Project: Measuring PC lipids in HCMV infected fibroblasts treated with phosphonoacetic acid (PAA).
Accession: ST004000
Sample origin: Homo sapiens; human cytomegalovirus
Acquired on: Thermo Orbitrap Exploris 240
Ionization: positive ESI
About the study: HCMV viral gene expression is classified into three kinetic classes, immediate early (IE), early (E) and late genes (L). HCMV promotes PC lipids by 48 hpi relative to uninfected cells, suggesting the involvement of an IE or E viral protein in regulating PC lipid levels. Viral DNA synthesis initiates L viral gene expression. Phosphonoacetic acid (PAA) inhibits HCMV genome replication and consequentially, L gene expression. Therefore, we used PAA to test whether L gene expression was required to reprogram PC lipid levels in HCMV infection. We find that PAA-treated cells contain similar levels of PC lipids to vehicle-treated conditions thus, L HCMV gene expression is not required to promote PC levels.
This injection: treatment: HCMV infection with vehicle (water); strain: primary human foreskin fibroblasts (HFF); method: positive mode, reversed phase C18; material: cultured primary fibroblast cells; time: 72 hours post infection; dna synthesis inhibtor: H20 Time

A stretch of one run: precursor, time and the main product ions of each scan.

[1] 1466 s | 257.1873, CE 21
{"mz": [62.062, 88.917, 203.085, 208.837, 222.097, 250.165, 257.188],
 "height": [11.9, 10.4, 54.4, 12.1, 10.3, 11.7, 100.0]}

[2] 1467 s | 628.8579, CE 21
{"mz": [158.964, 203.085, 219.992, 276.204, 373.006, 382.710, 464.742, 590.568, 601.814, 624.398],
 "height": [39.6, 100.0, 19.6, 22.6, 21.7, 19.5, 22.9, 25.1, 22.3, 26.7]}

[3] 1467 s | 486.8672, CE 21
{"mz": [84.880, 98.939, 127.033, 127.108, 130.832, 142.078, 155.103],
 "height": [91.3, 94.6, 87.9, 88.5, 99.0, 89.2, 100.0]}

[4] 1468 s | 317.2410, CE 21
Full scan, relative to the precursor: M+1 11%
{"mz": [50.932, 58.042, 77.939, 94.910, 102.128, 112.852, 129.911, 134.107, 140.863, 145.074, 199.158, 201.873, 202.078],
 "height": [22.0, 20.5, 20.4, 25.5, 72.6, 21.0, 22.8, 20.7, 22.9, 20.1, 20.5, 22.9, 100.0]}

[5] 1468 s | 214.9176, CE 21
{"mz": [50.067, 139.825, 202.078, 214.918],
 "height": [19.1, 18.4, 100.0, 23.6]}

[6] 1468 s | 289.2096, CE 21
{"mz": [80.059, 81.925, 90.976, 125.918, 158.964, 202.078, 220.935, 234.773],
 "height": [19.8, 24.3, 92.8, 18.2, 62.0, 100.0, 86.8, 20.7]}

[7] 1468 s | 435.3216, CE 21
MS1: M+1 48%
{"mz": [82.047, 202.078, 376.270, 378.385],
 "height": [19.0, 100.0, 19.0, 18.1]}

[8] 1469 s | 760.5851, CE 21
{"mz": [149.045, 150.964, 184.073, 202.077, 204.211, 209.107, 225.043, 239.096, 281.051, 299.061, 300.062, 301.059, 335.190, 355.070, 356.069, 357.069, 359.029, 360.030, 361.026, 415.038, 417.034, 429.089, 430.090, 431.085, 505.105, 760.584],
 "height": [16.5, 8.1, 100.0, 50.2, 8.0, 7.2, 9.2, 15.0, 13.5, 44.7, 18.9, 17.5, 8.4, 17.6, 13.5, 10.4, 15.7, 14.2, 10.1, 12.4, 26.7, 13.4, 10.8, 19.4, 10.4, 52.5]}

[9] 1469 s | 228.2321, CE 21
{"mz": [165.197, 202.077, 228.232],
 "height": [6.0, 36.2, 100.0]}

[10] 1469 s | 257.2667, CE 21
{"mz": [55.927, 56.998, 58.891, 149.836, 202.078, 203.084, 209.034, 218.258, 257.267],
 "height": [7.6, 7.1, 7.0, 7.3, 41.8, 19.9, 7.8, 7.7, 100.0]}

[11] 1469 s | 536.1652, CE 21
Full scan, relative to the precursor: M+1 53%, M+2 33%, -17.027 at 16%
{"mz": [106.056, 114.989, 198.007, 202.077, 203.083, 213.905, 281.052, 292.201, 299.063, 490.835, 529.661, 536.166],
 "height": [16.6, 16.1, 13.8, 100.0, 15.7, 15.1, 20.7, 15.2, 37.7, 17.0, 15.2, 57.9]}

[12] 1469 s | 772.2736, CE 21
{"mz": [103.880, 160.076, 202.078, 390.331, 714.290, 772.270],
 "height": [16.5, 19.5, 100.0, 18.8, 19.8, 36.8]}

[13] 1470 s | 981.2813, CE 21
{"mz": [177.873, 202.078, 203.084, 391.928, 487.583, 501.928, 745.589, 981.278],
 "height": [18.3, 100.0, 19.8, 18.8, 19.0, 20.8, 19.6, 20.9]}

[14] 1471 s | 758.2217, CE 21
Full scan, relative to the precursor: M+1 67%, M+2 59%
{"mz": [82.973, 113.868, 127.053, 149.045, 167.055, 184.073, 203.064, 221.084, 225.042, 239.095, 246.256, 281.051, 295.103, 299.062, 341.018, 355.069, 359.028, 415.037, 429.088, 455.057, 489.585, 500.894, 503.107, 558.547, 758.221],
 "height": [3.3, 2.7, 2.2, 7.8, 7.7, 4.4, 2.3, 5.8, 3.5, 7.6, 2.3, 12.6, 3.5, 39.9, 3.9, 14.0, 18.9, 14.2, 15.4, 2.9, 2.4, 2.8, 13.1, 2.6, 100.0]}

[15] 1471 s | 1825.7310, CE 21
{"mz": [255.972, 284.312, 306.812, 697.550, 1102.859, 1499.237, 1774.024],
 "height": [68.3, 72.4, 78.4, 72.7, 76.2, 75.6, 100.0]}

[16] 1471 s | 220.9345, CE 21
{"mz": [52.074, 90.977, 158.091, 159.986, 163.138, 188.157, 203.086],
 "height": [12.4, 70.6, 12.0, 12.1, 12.3, 13.0, 100.0]}

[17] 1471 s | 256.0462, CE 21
{"mz": [79.106, 86.875, 194.009, 199.251, 202.065, 203.085, 256.046],
 "height": [6.1, 6.1, 58.7, 6.7, 7.9, 49.7, 100.0]}

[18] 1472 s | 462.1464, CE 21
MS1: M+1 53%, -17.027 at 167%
{"mz": [91.121, 99.892, 110.148, 144.116, 378.898],
 "height": [100.0, 89.4, 87.1, 94.3, 99.8]}

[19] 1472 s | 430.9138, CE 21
{"mz": [98.984, 124.862, 156.162, 158.964, 203.085, 226.097, 316.883, 413.904],
 "height": [22.2, 13.2, 15.3, 38.0, 100.0, 13.0, 14.7, 14.5]}

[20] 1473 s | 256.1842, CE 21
{"mz": [60.013, 71.896, 83.939, 105.881, 194.009, 256.184],
 "height": [1.8, 1.6, 1.6, 1.5, 12.8, 100.0]}

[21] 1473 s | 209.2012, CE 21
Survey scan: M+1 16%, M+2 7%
{"mz": [133.045, 194.970, 209.201],
 "height": [1.9, 2.2, 100.0]}

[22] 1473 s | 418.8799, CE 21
{"mz": [71.333, 130.053, 145.737, 155.513, 164.526, 185.662, 196.541, 203.085, 418.879],
 "height": [16.4, 15.1, 15.2, 17.5, 16.1, 17.5, 16.2, 100.0, 19.7]}

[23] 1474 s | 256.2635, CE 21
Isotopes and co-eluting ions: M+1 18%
{"mz": [194.009, 218.798, 256.263],
 "height": [11.8, 1.2, 100.0]}

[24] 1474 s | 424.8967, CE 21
{"mz": [50.015, 90.976, 158.964, 203.086, 207.846, 279.045, 288.922, 411.225, 424.896],
 "height": [13.1, 19.1, 71.8, 100.0, 16.0, 16.4, 22.1, 18.1, 54.9]}

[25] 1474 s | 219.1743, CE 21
{"mz": [159.052, 204.029, 219.174],
 "height": [5.4, 5.7, 100.0]}

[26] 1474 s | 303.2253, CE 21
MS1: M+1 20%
{"mz": [51.526, 67.749, 69.699, 84.128, 102.128, 138.796, 146.797, 156.969, 194.290, 229.564, 258.547],
 "height": [48.5, 53.4, 51.0, 47.8, 100.0, 49.4, 48.0, 52.1, 52.8, 48.5, 52.9]}

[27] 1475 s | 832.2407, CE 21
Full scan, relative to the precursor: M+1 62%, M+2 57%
{"mz": [149.044, 157.921, 167.055, 221.085, 233.868, 239.095, 281.051, 285.010, 295.103, 299.062, 355.069, 370.453, 415.037, 429.091, 681.895, 753.623, 832.239],
 "height": [5.7, 5.2, 6.9, 8.2, 4.7, 12.9, 6.8, 5.2, 6.5, 20.5, 54.8, 5.0, 6.3, 6.7, 4.9, 4.9, 100.0]}

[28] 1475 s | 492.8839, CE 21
{"mz": [61.967, 71.098, 102.128, 158.964, 281.771, 326.865, 356.912, 425.983, 492.884],
 "height": [15.3, 14.1, 100.0, 34.4, 14.6, 15.8, 16.2, 15.7, 32.3]}

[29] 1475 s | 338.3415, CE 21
{"mz": [86.991, 106.921, 115.989, 202.131, 203.085, 280.233, 280.898, 338.342],
 "height": [10.2, 11.3, 15.1, 12.1, 69.5, 11.9, 13.0, 100.0]}

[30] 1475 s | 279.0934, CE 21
{"mz": [80.948, 89.956, 149.023, 167.034, 204.205, 235.058, 239.191, 279.093],
 "height": [17.9, 10.1, 100.0, 21.8, 10.9, 11.7, 14.1, 90.1]}
